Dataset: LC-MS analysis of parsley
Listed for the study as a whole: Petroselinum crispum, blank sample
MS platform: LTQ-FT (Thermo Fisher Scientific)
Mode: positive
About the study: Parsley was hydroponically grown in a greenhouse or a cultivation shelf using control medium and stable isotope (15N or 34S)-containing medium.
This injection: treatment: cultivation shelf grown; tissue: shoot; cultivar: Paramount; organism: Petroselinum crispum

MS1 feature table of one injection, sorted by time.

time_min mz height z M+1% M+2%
41.14 339.107 5.5e4 - - -
41.18 415.123 4.2e4 1 22 -
41.21 533.259 4.3e4 1 33 -
41.21 691.089 4.1e4 - - -
41.25 373.113 8.0e4 1 20 -
41.25 542.260 5.3e4 1 33 -
41.25 525.233 4.5e4 1 27 -
41.25 432.150 4.3e4 1 21 -
41.28 412.218 4.6e4 1 21 -
41.28 363.180 4.5e4 1 24 -
41.28 552.888 4.1e4 - - -
41.31 681.166 9.2e4 1 27 -
41.31 614.275 5.4e4 - - -
41.31 552.850 5.0e4 - - -
41.35 570.276 6.1e4 1 31 -
41.35 507.207 4.4e4 1 21 -
41.45 611.161 8.5e4 1 27 -
41.45 463.217 4.8e4 1 20 -
41.48 509.177 3.9e4 1 25 -
41.55 467.249 6.9e4 1 21 -
41.55 482.260 6.8e4 1 24 -
41.55 465.233 6.7e4 1 23 -
41.55 389.217 4.7e4 - - -
41.58 552.850 4.3e4 - - -
41.68 363.165 1.2e5 1 25 -
41.68 542.244 9.7e4 1 24 -
41.68 425.144 7.7e4 1 18 -
41.68 768.271 5.6e4 1 33 -
41.68 442.171 4.0e4 - - -
41.71 614.315 6.6e4 - - -
41.71 751.245 4.5e4 1 37 -
41.71 502.619 4.4e4 - - -
41.71 659.291 4.1e4 1 31 -
41.75 365.063 5.8e4 - - -
41.75 478.228 4.4e4 1 31 -
41.78 327.107 1.2e5 - - -
41.78 614.292 7.0e4 - - -
41.78 323.206 6.3e4 1 28 -
41.78 691.075 5.9e4 - - -
41.78 552.863 5.9e4 - - -
